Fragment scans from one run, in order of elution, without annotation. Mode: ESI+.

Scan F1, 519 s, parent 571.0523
85.0994   1177, 109.1075   948, 117.0818   1209, 119.9555   719, 121.0993   980, 133.0860   817, 135.1141   1209, 142.0952   850, 157.0832   686, 213.1126   948, 215.0874   686, 237.1051   654, 237.1500   784, 250.1853   686, 282.2745   784, 305.2790   751, 327.1870   948, 329.7787   1144, 343.2487   751, 363.2000   1046, 385.2595   784, 411.3573   4707, 412.3640   1372, 453.3619   784, 458.1838   883, 518.4063   719, 524.1999   751, 562.9037   850, 567.4019   1896, 568.3074   654, 568.4018   1144, 569.2449   817, 569.3475   654, 569.4240   2876, 571.0526   10000

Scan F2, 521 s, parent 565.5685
83.0862   745, 90.9786   717, 132.0901   745, 135.1155   917, 157.0981   1003, 187.1008   888, 191.1810   688, 243.1546   659, 258.2053   659, 265.1706   917, 271.1035   831, 278.1847   1146, 281.3040   2551, 282.2802   7363, 283.2773   1204, 284.2754   1376, 295.2050   745, 299.3074   2321, 301.2915   774, 309.3450   1175, 310.2784   659, 310.3106   10000, 311.3043   1346, 327.3298   774, 335.1813   688, 342.2252   717, 377.2253   945, 388.3495   688, 405.3479   1261, 437.2747   1118, 496.8351   1031, 503.3187   745, 562.4003   1003, 563.3867   1118, 563.5613   688, 565.5701   7251

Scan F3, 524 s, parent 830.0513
156.0916   3999, 167.0751   4706, 184.8769   2940, 185.1148   6467, 185.2052   4118, 214.1363   3764, 233.1719   5411, 264.1806   4118, 272.1978   3647, 273.1895   3411, 279.2291   2940, 289.2845   2940, 292.3004   3528, 301.1957   3176, 301.2768   3411, 311.2090   3059, 343.2245   3059, 349.1667   2940, 353.2309   3176, 379.7429   3059, 427.2881   3059, 503.3147   3176, 603.4214   3059, 661.4899   3528, 700.1212   3059, 742.5217   3176, 806.5454   5411, 807.0537   3293, 807.2306   3999, 807.5279   5177, 818.5330   4118, 826.0016   3176, 826.5601   3528, 826.6058   4586, 827.6075   10000, 828.0962   3176

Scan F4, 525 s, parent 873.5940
139.1109   579, 151.1086   605, 225.1536   789, 233.1763   842, 255.1724   737, 261.1361   553, 269.1547   895, 277.1783   947, 288.9706   579, 305.2085   605, 340.2530   737, 349.2680   632, 350.0854   632, 405.0400   579, 441.2984   605, 461.3213   553, 476.3451   895, 561.3984   763, 583.4031   605, 587.5712   553, 588.4071   632, 607.4573   710, 713.3481   895, 719.4828   579, 719.9545   658, 736.4799   737, 828.5311   737, 835.6991   710, 836.1074   553, 843.5959   869, 862.4756   632, 869.5616   737, 869.6180   2053, 871.4145   763, 871.6362   3237, 873.6027   10000

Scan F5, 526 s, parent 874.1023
115.0683   491, 215.1685   511, 223.0984   716, 224.0912   695, 251.1251   470, 264.1839   736, 270.1166   470, 299.1782   572, 328.9632   491, 331.1333   613, 331.2261   572, 369.2907   491, 377.2159   797, 380.1161   511, 399.1844   593, 425.3416   634, 461.3041   654, 594.5033   491, 606.2613   511, 677.4522   695, 745.5439   654, 760.0394   491, 813.5688   511, 816.3213   716, 848.8944   654, 855.9324   532, 869.6119   900, 870.0560   695, 870.5887   961, 870.6387   920, 871.1246   818, 871.5503   838, 871.6342   1207, 871.6954   491, 872.0912   532, 874.1024   10000

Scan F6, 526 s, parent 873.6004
85.1045   410, 99.0795   320, 101.0916   435, 115.0739   423, 214.1293   320, 227.2313   371, 228.9705   384, 233.1695   320, 264.2795   461, 284.1957   307, 291.2129   346, 320.1826   371, 409.1222   320, 415.2658   474, 416.9252   333, 495.8309   333, 515.2966   333, 536.3592   346, 615.4299   371, 645.8905   333, 663.4448   359, 669.9432   333, 671.0162   359, 702.4287   346, 703.4745   333, 703.5112   486, 777.5221   320, 788.0410   397, 856.5016   397, 869.5975   947, 870.6077   679, 871.2719   410, 871.5522   589, 871.6061   1869, 871.6680   346, 873.5995   10000

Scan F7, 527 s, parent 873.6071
158.1285   389, 161.1127   389, 166.9169   301, 175.1319   351, 224.1007   301, 244.1660   414, 311.2957   339, 327.2120   402, 389.2780   351, 396.7603   427, 440.2932   690, 463.3449   339, 481.4765   351, 484.6894   314, 561.4026   314, 561.4684   301, 600.4733   515, 603.4011   439, 696.5027   314, 706.1577   364, 735.4525   452, 737.8481   351, 747.4491   376, 759.5228   301, 767.5559   389, 780.3502   339, 851.7733   339, 853.4791   452, 869.6012   414, 870.1200   515, 870.5932   565, 870.6647   452, 871.1229   477, 871.6306   903, 872.0643   715, 873.6000   10000

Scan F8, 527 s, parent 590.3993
81.0318   884, 117.0896   1157, 125.0937   714, 133.0865   782, 135.1171   646, 157.0997   952, 158.1070   681, 169.1914   850, 182.9734   1327, 201.1592   919, 203.1353   714, 215.1406   714, 239.1577   919, 247.8349   1021, 295.2364   816, 306.2668   681, 307.1954   986, 309.3227   850, 319.1931   1190, 335.1940   646, 339.1438   646, 355.0508   646, 359.1676   714, 410.3289   782, 411.3681   816, 495.3595   850, 509.3557   714, 564.3785   748, 569.4988   681, 587.1874   919, 587.4072   1122, 587.5547   10000, 587.7205   816, 588.4201   1904, 588.5555   4592, 590.4032   3606

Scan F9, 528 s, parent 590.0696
137.1306   670, 149.0967   462, 162.0129   531, 178.1659   508, 189.1165   462, 201.1281   623, 216.1477   716, 233.1820   485, 241.1525   623, 266.2178   601, 277.0960   577, 291.1393   716, 300.0654   485, 307.1936   1016, 307.2647   623, 320.1922   462, 328.3359   901, 363.0430   462, 385.2936   646, 389.2420   462, 409.3605   531, 411.3704   1039, 419.2273   485, 436.0988   485, 517.4011   508, 548.0372   485, 555.3616   554, 577.3218   485, 587.1983   646, 587.3259   646, 587.4112   1201, 587.5455   7646, 588.4007   554, 588.4435   693, 588.5516   3350, 590.0675   10000

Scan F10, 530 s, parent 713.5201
81.0270   133, 95.0315   175, 99.0460   127, 117.0895   345, 133.0842   149, 145.0634   149, 156.9981   149, 193.1259   143, 195.1446   149, 199.0567   133, 228.2354   143, 301.2831   149, 303.1863   181, 353.2509   165, 359.2560   133, 361.1999   143, 381.2195   133, 410.0513   143, 415.3417   149, 421.2630   154, 438.2246   138, 470.2798   223, 480.1080   207, 512.0056   143, 533.4341   143, 542.9792   191, 603.4408   133, 625.9149   170, 667.4770   143, 671.9561   138, 709.7404   191, 710.5126   197, 710.5598   228, 711.5063   356, 711.5523   383, 713.5181   10000

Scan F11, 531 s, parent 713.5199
89.0616   187, 95.0453   216, 107.0849   187, 114.1293   187, 136.1052   195, 137.1242   187, 171.1551   209, 195.1487   202, 230.1165   180, 242.1871   209, 286.1256   180, 302.7036   202, 352.7473   209, 357.2798   195, 364.3292   187, 380.7708   202, 398.1049   187, 411.3574   324, 423.3446   202, 439.2318   216, 439.3635   288, 452.3156   187, 453.3315   202, 455.3094   209, 458.7570   202, 472.2802   202, 542.3933   195, 569.4339   187, 575.3872   202, 627.9377   202, 676.5280   187, 710.0731   216, 710.4902   281, 711.4355   346, 711.5216   519, 713.5184   10000

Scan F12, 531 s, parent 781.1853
110.0971   3332, 149.1304   3332, 160.1028   3332, 162.0475   3208, 167.0545   3579, 233.1743   3825, 235.1258   3208, 263.2424   3579, 266.9978   2963, 268.0082   3579, 275.1852   3208, 297.0702   3950, 298.0914   3332, 300.0717   4072, 303.0224   5183, 335.1670   3704, 343.2190   3704, 355.0691   3704, 356.0623   4318, 357.0700   3086, 371.1029   4197, 372.0987   4197, 373.0996   10000, 430.0780   3457, 450.7162   3704, 501.2795   3086, 585.0701   3579, 621.4174   3704, 693.4667   3579, 739.0008   3457, 777.5405   9258, 778.0505   3086, 778.5199   7036, 778.9797   3086, 779.5190   8886, 779.5699   5679

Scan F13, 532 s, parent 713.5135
137.1067   239, 157.1019   307, 181.0483   239, 185.1349   196, 190.9045   273, 195.1529   427, 228.2106   401, 233.1727   239, 253.8453   222, 283.1059   213, 293.2441   230, 326.2051   213, 340.2794   239, 364.2293   205, 385.1970   375, 415.9443   247, 429.2568   316, 513.3419   205, 546.3484   213, 552.6309   205, 563.4274   205, 584.3425   247, 625.0373   247, 655.3861   213, 658.0940   307, 667.1658   205, 691.5753   230, 697.5538   205, 709.4847   307, 709.7362   213, 710.2413   512, 710.5517   333, 711.4669   273, 711.5409   1118, 712.0009   205, 713.5164   10000

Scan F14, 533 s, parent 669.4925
111.1159   645, 123.0785   538, 147.1148   672, 163.1109   699, 169.0444   645, 224.2010   618, 225.0414   753, 225.1025   995, 242.0501   1559, 265.9433   806, 274.2125   538, 284.8189   565, 289.9449   860, 357.2036   645, 369.7642   618, 389.2195   618, 391.3039   538, 399.2864   887, 453.7174   591, 497.3926   1049, 499.4756   672, 545.3660   672, 570.2548   645, 605.5245   699, 614.7778   887, 650.6309   618, 665.9173   565, 665.9553   914, 666.2094   753, 666.4639   995, 666.8990   645, 667.3787   565, 667.4969   1263, 667.5535   1075, 667.9700   995, 669.4896   10000

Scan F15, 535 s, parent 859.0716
115.0741   4373, 127.0783   2410, 145.0933   2143, 153.0831   2143, 161.1212   2322, 165.1257   1963, 175.1236   2231, 175.1429   2053, 186.1250   7769, 190.1192   2322, 215.1445   2678, 221.0803   2322, 226.1171   1963, 233.1730   4373, 237.1651   2588, 253.2008   1963, 291.2169   2053, 339.8241   2410, 394.3127   1963, 409.1861   2857, 411.3657   2500, 455.2660   2588, 584.4033   2322, 588.5629   2053, 591.3630   2143, 793.5946   2231, 795.5895   2500, 806.3243   2053, 806.5551   2053, 835.5524   2143, 837.5743   2143, 855.5294   3302, 855.6184   6961, 856.1986   2500, 856.5770   2945, 859.0802   10000

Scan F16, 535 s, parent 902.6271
79.0638   1167, 115.0756   967, 175.1293   1900, 198.0970   800, 223.0854   767, 234.1777   800, 244.1634   1100, 250.1276   833, 262.1886   967, 279.1948   1066, 307.2531   867, 341.2746   1000, 355.2222   800, 389.2665   1267, 413.2634   867, 431.1764   867, 447.3018   1033, 539.8980   867, 595.4221   1133, 685.6080   833, 689.4370   767, 707.1343   900, 735.9021   1033, 814.5480   934, 849.5999   1133, 860.2346   967, 891.6153   867, 897.1815   800, 898.5663   2000, 899.6487   2034, 899.7404   800, 899.9838   1000, 900.1254   1500, 900.5277   1033, 900.6416   1833, 902.6172   10000

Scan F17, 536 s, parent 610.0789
99.0785   2799, 123.1140   2599, 140.0459   2700, 141.0870   1799, 143.0885   2700, 150.1460   2799, 162.9068   1899, 175.1443   2500, 184.8894   2599, 271.1493   2599, 275.1997   2100, 308.1824   2300, 309.1319   1799, 328.8254   2999, 345.0907   1799, 359.2235   2199, 389.2686   2799, 401.0571   1999, 408.2607   2799, 412.3656   1999, 419.2285   2199, 423.2092   2199, 424.3466   1799, 426.3785   1899, 429.2825   2100, 439.2567   2599, 445.2637   2599, 477.2658   1799, 566.7645   1799, 589.5312   1899, 607.4478   4699, 607.4970   1799, 607.8427   2199, 608.3271   2100, 608.4197   6299, 610.0851   10000

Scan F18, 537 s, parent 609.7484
115.0779   956, 151.1465   765, 156.0998   574, 169.0403   629, 186.1142   1066, 189.1289   629, 197.2296   601, 213.1714   574, 215.1494   629, 233.1676   820, 260.2349   956, 271.1267   656, 273.0992   847, 290.1216   601, 299.3069   683, 327.2049   546, 383.2566   847, 385.2402   656, 431.3568   765, 439.3953   574, 440.1866   574, 470.4325   765, 560.4092   574, 563.4833   629, 565.2188   574, 575.9814   901, 589.5608   574, 590.5360   574, 606.4185   984, 606.8922   1093, 607.4462   1229, 609.7455   10000

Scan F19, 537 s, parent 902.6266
89.0545   484, 167.1091   519, 183.1419   381, 224.0948   605, 233.1758   502, 234.1707   467, 255.1028   432, 277.2189   415, 283.2639   432, 317.2146   381, 349.2709   415, 430.7270   415, 440.9000   450, 445.3013   571, 481.3012   484, 517.1686   571, 535.3903   450, 552.6467   398, 598.1927   381, 619.3809   554, 624.3680   398, 631.4541   467, 651.4324   381, 732.5515   588, 733.3326   381, 796.6790   398, 843.5931   432, 853.5817   519, 874.2601   502, 894.7192   381, 898.1870   381, 898.6556   692, 899.6282   1575, 900.1548   588, 900.6412   1211, 902.6201   10000

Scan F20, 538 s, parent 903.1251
118.0918   447, 127.0412   313, 157.1257   313, 181.1069   525, 191.1084   313, 193.1068   357, 229.1168   302, 239.1227   279, 248.8372   525, 251.1632   413, 281.1784   357, 301.1966   313, 324.1129   391, 336.0800   357, 336.2578   313, 389.2147   290, 447.3052   614, 558.2833   391, 703.9802   302, 758.2552   357, 773.4359   313, 816.0610   313, 817.0459   324, 824.5376   436, 837.6005   536, 855.5967   425, 881.1241   357, 894.2596   335, 899.1880   313, 899.3820   413, 899.5483   425, 899.6472   503, 900.1509   559, 900.6527   1106, 901.6155   2469, 903.1202   10000

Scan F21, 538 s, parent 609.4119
109.1007   865, 117.0980   790, 123.0370   790, 126.0739   902, 135.1090   902, 191.1731   1542, 209.0808   1015, 215.1579   1655, 231.1606   790, 260.2282   865, 264.1895   752, 268.1739   978, 272.9926   827, 279.1887   752, 282.2787   790, 310.3077   790, 311.2920   827, 335.1352   1918, 337.1906   1053, 361.1863   902, 429.2747   1053, 440.3305   1128, 442.9499   827, 467.8138   1354, 505.3348   1354, 547.3677   827, 548.2834   940, 588.5002   790, 589.5047   1241, 593.6015   1203, 603.4330   790, 604.5349   1166, 606.5460   790, 607.3656   1166, 607.4454   3159, 609.4141   10000

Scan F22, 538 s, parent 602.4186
87.0503   1115, 123.1120   820, 139.1219   1049, 157.1068   984, 187.1264   918, 211.0943   1410, 235.1586   984, 247.8072   1115, 248.1620   984, 260.2272   1180, 261.2476   1082, 273.1872   1639, 283.2768   853, 285.8123   1573, 287.1269   787, 312.6877   1509, 317.1678   1509, 318.1769   984, 344.9021   951, 411.3272   2295, 411.3588   10000, 412.3623   5508, 426.3098   885, 438.2916   918, 442.3311   885, 524.3416   1180, 547.3923   951, 582.3766   984, 600.0625   1115, 600.4713   1705

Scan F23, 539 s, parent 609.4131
80.9420   404, 97.0645   439, 98.9192   422, 115.0760   685, 123.1157   422, 133.0869   422, 137.1070   650, 146.1088   439, 157.1188   650, 175.0335   422, 194.1276   439, 207.0995   527, 215.1723   439, 261.1315   1318, 266.8409   439, 267.1885   439, 273.1753   404, 299.0969   457, 302.2009   703, 311.1891   914, 321.2019   422, 401.2077   439, 470.7345   457, 525.8560   404, 568.6121   598, 574.3997   439, 588.5334   879, 589.5461   545, 594.4199   492, 606.4374   756, 607.3936   457, 607.4340   422, 607.4802   404, 609.4099   10000

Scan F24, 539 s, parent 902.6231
101.0574   307, 197.1388   347, 202.0477   307, 234.8312   400, 295.1798   280, 310.0812   280, 410.2255   387, 456.3084   280, 561.3583   307, 565.3859   320, 580.6498   427, 629.4757   307, 631.4784   307, 655.4868   453, 657.3381   267, 677.5059   413, 693.1039   320, 717.2892   280, 731.3785   280, 735.4772   333, 736.5057   333, 822.5623   333, 845.1134   333, 855.5912   427, 865.0193   307, 874.6776   307, 881.4942   280, 898.6348   493, 898.6982   400, 899.6654   507, 900.0404   533, 900.2449   293, 900.5043   480, 900.6315   693, 901.0015   533, 902.6245   10000

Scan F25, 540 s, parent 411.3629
80.9488   1061, 83.0878   606, 107.0838   637, 109.0953   485, 123.1133   848, 133.0577   818, 133.1031   818, 147.1152   667, 148.1214   545, 155.1792   576, 157.1020   667, 163.1404   606, 175.1531   515, 199.1126   515, 204.1872   606, 243.2929   909, 245.0313   757, 248.0172   515, 252.0937   485, 257.0442   1121, 257.1260   757, 257.2303   939, 285.2557   606, 311.2759   1000, 325.3008   637, 393.3585   1273, 394.2915   637, 396.4203   728, 409.0657   606, 409.2158   545, 409.3824   1909, 409.7425   606, 411.3641   10000

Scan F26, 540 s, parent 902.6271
175.1339   865, 189.1216   474, 195.1088   307, 215.1429   307, 235.1878   293, 272.1825   419, 294.1938   488, 345.2327   349, 389.7649   516, 423.7792   474, 425.3009   614, 433.0813   349, 442.2633   335, 451.3566   293, 587.1663   293, 602.6438   307, 612.4188   488, 632.3823   376, 677.4299   335, 691.4893   321, 733.5672   307, 745.5793   293, 764.4294   307, 812.7622   404, 845.9084   335, 886.6941   307, 898.6676   363, 898.8756   335, 899.1559   404, 899.5872   376, 899.6763   460, 899.7649   391, 900.1586   669, 900.4208   321, 900.6577   892, 902.6226   10000

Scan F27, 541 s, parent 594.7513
81.0128   823, 87.0452   1412, 89.0609   765, 91.0573   883, 115.0834   765, 117.0906   1736, 137.1049   853, 141.0948   647, 155.0660   883, 163.1241   765, 177.0529   883, 185.1114   823, 196.1394   970, 215.1479   1736, 223.0975   676, 233.1701   735, 257.1141   647, 258.1605   853, 261.1124   823, 264.2742   1382, 298.0765   647, 309.3318   970, 310.3062   794, 323.2446   676, 331.2027   883, 360.2388   647, 389.2753   1323, 398.2778   970, 398.3777   676, 411.3597   10000, 412.3710   1294, 444.3258   735, 448.2901   883, 485.8405   970, 567.4028   794, 592.4639   1147

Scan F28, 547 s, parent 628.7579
117.0912   876, 123.0793   429, 147.1133   447, 155.0654   537, 185.1140   519, 190.9011   1592, 196.0607   465, 215.0627   483, 215.8229   644, 224.1712   501, 242.9310   537, 243.1587   519, 261.8418   859, 262.1245   465, 262.8319   483, 273.1822   483, 279.1116   698, 299.1657   537, 305.8655   644, 361.1927   447, 373.2318   501, 399.2378   501, 421.2609   429, 475.4165   573, 493.0066   429, 563.4037   537, 583.3911   483, 584.3708   429, 585.4127   411, 610.7222   411, 625.0453   698, 625.3473   1055, 626.5143   573, 626.7950   680, 627.0994   411, 628.7602   10000

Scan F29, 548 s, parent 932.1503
117.0882   528, 161.1311   626, 191.1812   431, 262.2005   646, 275.1058   548, 277.1739   431, 297.1281   450, 303.1379   450, 309.2073   528, 328.9465   431, 337.3270   568, 360.2518   626, 411.3090   470, 411.3405   450, 421.9433   470, 434.9066   431, 445.2742   724, 466.6627   431, 491.3103   489, 519.3533   431, 527.3607   822, 534.9784   431, 739.4921   489, 753.0086   489, 767.6271   450, 795.5370   489, 817.0680   548, 880.3063   528, 891.6141   509, 902.6087   450, 929.1540   528, 929.5782   685, 929.6629   2408, 930.2509   489, 930.6414   3328, 932.1523   10000

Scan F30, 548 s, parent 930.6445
121.0640   1818, 133.0893   2644, 155.0815   2314, 157.0922   1818, 175.1331   1984, 217.1056   3555, 244.9424   2479, 248.7175   1736, 265.1358   2067, 284.8313   1984, 303.1335   2231, 305.1664   2067, 309.1691   1984, 371.2290   1818, 374.2350   1818, 423.2348   1984, 462.3014   1984, 467.1688   2644, 702.4550   1984, 728.9733   2231, 765.1899   1901, 800.0238   2067, 813.6110   2148, 815.5476   2067, 839.2264   2148, 851.5560   3223, 857.2242   2396, 866.6159   1984, 874.1312   1901, 880.3052   2231, 880.9849   2396, 886.4172   2479, 917.0615   2314, 926.5684   2148, 928.1489   1818, 930.6439   10000

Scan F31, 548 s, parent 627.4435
127.9955   403, 146.1059   403, 168.0355   532, 169.9759   452, 173.0851   565, 182.9705   403, 186.1225   435, 228.9030   710, 229.9320   468, 231.1187   484, 247.1580   468, 247.8400   936, 247.9346   500, 248.9261   968, 253.9754   468, 254.9284   677, 267.1553   435, 292.9267   758, 298.9394   435, 313.7044   403, 314.9521   581, 331.0055   403, 415.9667   468, 477.9903   548, 479.9988   790, 540.9835   435, 542.0176   484, 543.0203   839, 591.4324   823, 622.0975   419, 623.0278   1677, 624.0333   10000, 624.3126   484, 625.0334   2759, 625.3128   661, 625.4901   919

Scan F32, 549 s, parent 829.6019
103.0407   417, 107.0821   562, 158.1217   438, 189.1176   542, 196.1450   458, 215.0665   479, 294.1326   542, 317.2489   583, 317.8917   458, 339.1826   438, 350.3225   583, 383.9244   396, 481.2560   396, 487.3147   583, 518.9575   396, 521.4033   438, 545.4334   375, 590.1570   646, 603.4136   375, 628.7471   375, 631.4853   396, 652.9256   625, 668.5891   583, 687.4791   667, 779.5363   604, 825.5613   396, 825.6008   812, 825.8295   479, 825.9053   833, 826.0790   896, 826.7857   458, 826.8288   542, 827.0314   396, 827.5997   521, 828.0565   479, 829.5988   10000

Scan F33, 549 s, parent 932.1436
87.0419   746, 117.0873   490, 157.1217   1609, 175.1373   862, 201.1604   723, 266.0024   652, 273.1131   559, 291.0743   559, 322.2248   699, 335.1839   629, 371.2194   559, 374.0875   583, 448.2884   559, 463.2469   536, 496.3183   559, 529.2668   536, 601.4284   513, 692.5835   606, 698.4785   886, 751.2866   629, 794.5264   513, 807.1382   699, 828.5825   513, 840.5609   559, 844.6299   1235, 845.6220   513, 849.4244   513, 852.1880   652, 855.9350   559, 869.6715   513, 927.6004   513, 928.6584   559, 929.6641   536, 929.7261   1515, 930.6342   4568, 932.1475   10000

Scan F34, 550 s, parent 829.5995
151.0767   387, 204.1544   399, 223.0933   309, 225.1141   322, 263.1952   322, 267.1596   309, 284.7984   348, 287.1396   296, 293.1951   412, 341.1671   515, 368.7355   296, 380.2068   322, 382.9698   309, 421.2659   335, 497.2609   309, 531.3419   399, 547.2748   335, 555.3367   412, 573.3373   296, 577.4139   322, 605.4186   425, 675.5031   296, 680.4980   335, 789.5897   580, 808.8478   348, 825.5745   528, 825.7455   451, 825.8217   451, 825.9293   464, 826.0766   477, 826.5806   438, 826.6688   361, 827.0490   361, 827.4787   322, 827.5809   580, 829.5977   10000

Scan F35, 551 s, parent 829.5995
123.0434   364, 196.0988   418, 203.0525   382, 217.1437   600, 234.1333   564, 373.0692   509, 399.2997   345, 400.9820   364, 401.2868   745, 408.1917   382, 415.9319   545, 464.1988   382, 474.1542   400, 517.2823   364, 523.3043   345, 527.3682   454, 531.2549   491, 540.9743   345, 545.3037   345, 547.2720   382, 575.3378   454, 600.5035   345, 602.9695   345, 629.4882   364, 671.3416   400, 750.5165   454, 756.5328   400, 765.3192   345, 825.6235   745, 825.8162   800, 826.0614   1000, 826.3209   491, 826.5496   545, 827.5482   345, 827.6107   545, 829.5974   10000

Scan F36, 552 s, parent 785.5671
155.1076   511, 199.0370   563, 221.1463   640, 239.1058   793, 284.8168   537, 290.1081   511, 298.1702   716, 302.1500   690, 330.2433   1023, 335.1646   511, 369.3555   614, 374.9220   563, 438.7855   742, 450.3966   793, 450.8971   640, 457.2788   511, 499.2895   614, 522.7631   563, 531.3561   716, 554.8635   640, 585.3888   511, 594.0810   640, 619.1455   588, 652.5395   946, 701.9013   537, 705.4648   614, 705.9990   563, 724.4404   588, 779.5034   640, 781.6171   690, 781.8293   742, 782.0339   1049, 782.2873   665, 783.1377   614, 783.5713   1305, 785.5737   10000

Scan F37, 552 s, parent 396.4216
83.0847   869, 91.0571   512, 93.0703   423, 107.0852   379, 135.1176   512, 140.1411   446, 141.0720   446, 157.1069   623, 158.9651   379, 159.1194   423, 161.1444   468, 163.0589   423, 172.1671   446, 176.1562   446, 182.1130   557, 199.1438   379, 209.0840   601, 228.2382   601, 244.9235   356, 249.1219   379, 261.2805   713, 307.9942   401, 317.1557   557, 318.0266   379, 335.1823   423, 342.2587   623, 378.3105   423, 394.2297   468, 394.2778   423, 396.4182   10000

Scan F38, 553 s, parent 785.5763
123.0371   416, 176.0722   499, 199.0969   499, 215.1382   437, 226.1385   416, 256.2466   769, 281.1424   499, 311.0510   437, 325.2042   707, 337.2324   416, 349.1224   582, 378.1976   499, 418.2269   395, 427.3105   457, 449.2291   478, 481.4865   603, 497.3128   540, 565.4664   374, 570.4587   416, 638.4391   478, 641.9356   457, 648.4434   437, 725.2526   853, 740.2694   374, 771.9703   437, 781.5386   1372, 782.2940   561, 782.5248   707, 782.6085   395, 783.2993   437, 783.5536   1393, 785.5775   10000

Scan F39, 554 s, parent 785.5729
107.0869   608, 111.0538   1027, 115.0736   482, 138.0514   482, 153.0519   713, 181.1491   587, 200.8558   503, 207.1005   440, 228.2024   944, 229.2028   482, 231.0540   419, 233.0749   398, 234.8372   797, 247.0928   419, 249.0692   419, 283.1142   545, 362.2254   755, 367.7868   461, 423.4014   419, 505.6912   859, 615.3387   440, 648.4310   503, 677.4788   440, 711.6931   461, 777.2775   545, 781.5514   734, 781.5908   985, 781.9640   692, 782.0078   503, 782.2792   524, 782.5457   1824, 782.6109   671, 782.9993   587, 783.4836   818, 783.6535   482, 785.5709   10000

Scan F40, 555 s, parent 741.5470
80.9478   850, 101.0690   1020, 117.0859   822, 133.0884   708, 159.0905   765, 166.1270   935, 167.0540   822, 178.9027   822, 185.1120   878, 195.1459   737, 218.1092   708, 228.8164   850, 255.1591   765, 283.1548   737, 319.2180   878, 329.1249   878, 330.2409   1558, 351.7405   850, 367.2124   765, 402.9470   822, 434.2950   765, 459.3209   935, 467.3063   822, 496.8263   708, 564.6995   906, 690.8153   1218, 737.9883   963, 738.3728   1274, 738.5180   3174, 738.6368   991, 738.7531   2267, 739.0327   1304, 739.3413   822, 739.4929   1133, 739.5477   1190, 741.5555   10000
